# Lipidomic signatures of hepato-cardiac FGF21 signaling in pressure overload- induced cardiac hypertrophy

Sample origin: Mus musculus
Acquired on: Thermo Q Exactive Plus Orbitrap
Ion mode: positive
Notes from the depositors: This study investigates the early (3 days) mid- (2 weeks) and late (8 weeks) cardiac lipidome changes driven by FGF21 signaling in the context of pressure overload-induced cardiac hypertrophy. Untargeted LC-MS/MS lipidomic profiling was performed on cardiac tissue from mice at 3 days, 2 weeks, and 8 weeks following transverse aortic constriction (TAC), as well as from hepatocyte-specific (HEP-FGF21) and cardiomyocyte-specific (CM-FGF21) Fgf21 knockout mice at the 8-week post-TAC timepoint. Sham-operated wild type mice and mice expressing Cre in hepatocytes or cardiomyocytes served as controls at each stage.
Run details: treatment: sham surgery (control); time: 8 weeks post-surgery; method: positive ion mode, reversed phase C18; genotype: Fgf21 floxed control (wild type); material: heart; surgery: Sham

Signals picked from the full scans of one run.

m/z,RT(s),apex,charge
183.169,13,3.4e5,-
236.212,21,3.5e5,-
160.097,25,4.0e5,-
181.153,25,3.2e5,-
236.184,27,3.7e5,-
284.197,27,3.5e5,-
228.150,27,3.2e5,-
321.276,29,3.8e5,-
283.238,29,3.5e5,-
285.335,33,3.3e5,-
816.720,34,3.5e5,-
204.171,36,8.1e5,-
213.196,36,3.1e5,-
151.036,38,7.7e5,-
186.128,40,3.4e5,-
186.168,42,3.6e5,-
211.156,44,3.5e5,-
275.175,44,3.3e5,-
307.202,44,3.2e5,-
188.165,44,3.2e5,-
197.184,50,4.1e5,-
256.191,50,3.8e5,-
283.202,50,3.6e5,-
263.195,50,3.5e5,-
158.137,50,3.5e5,-
224.187,51,3.8e5,-
268.238,51,3.6e5,-
557.399,53,4.1e5,-
262.199,53,3.7e5,-
293.245,53,3.4e5,-
279.182,55,3.8e5,-
162.112,61,4.7e5,-
170.129,63,3.1e5,-
178.108,65,3.8e5,-
231.161,65,3.4e5,-
233.129,67,3.9e5,-
151.112,67,3.5e5,-
320.245,67,3.4e5,-
268.238,68,4.1e5,-
236.140,68,4.0e5,-
170.137,68,3.5e5,-
238.107,70,3.7e5,-
285.334,72,4.2e5,-
304.202,74,3.8e5,-
193.161,74,3.5e5,-
180.158,76,3.6e5,-
331.249,76,3.5e5,-
162.113,78,5.1e5,-
198.197,80,3.6e5,-
236.212,82,3.6e5,-
233.129,82,3.4e5,-
209.201,82,3.3e5,-
272.212,84,3.4e5,-
186.168,84,3.3e5,-
280.238,84,3.1e5,-
168.121,84,2.9e5,-
193.153,87,3.1e5,-
228.150,89,3.5e5,-
193.097,91,3.5e5,-
331.249,91,3.2e5,-
243.186,93,4.0e5,-
293.245,95,3.9e5,-
151.131,97,2.9e5,-
320.281,101,3.6e5,-
188.165,101,3.4e5,-
158.137,101,3.3e5,-
198.197,104,3.5e5,-
272.176,104,3.2e5,-
152.071,106,3.8e5,-
171.157,106,3.0e5,-
285.334,108,3.7e5,-
197.184,110,3.3e5,-
280.238,112,3.4e5,-
222.168,114,6.6e5,-
321.254,114,4.9e5,-
186.128,114,3.6e5,-
298.213,114,3.4e5,-
308.197,114,3.4e5,-
278.242,114,3.1e5,-
180.158,116,3.8e5,-
228.134,116,3.7e5,-
228.150,116,3.0e5,-
193.161,116,3.0e5,-
170.129,118,3.5e5,-
233.129,121,3.8e5,-
307.202,121,3.6e5,-
236.140,125,3.5e5,-
193.153,125,3.3e5,-
236.212,127,3.7e5,-
202.180,127,3.1e5,-
262.199,129,3.6e5,-
151.131,131,3.6e5,-
210.124,137,3.4e5,-
265.166,138,3.4e5,-
186.128,138,3.4e5,-
197.184,140,3.3e5,-
238.180,142,3.3e5,-
320.281,152,3.4e5,-
265.210,155,5.6e5,-
157.097,155,4.4e5,-
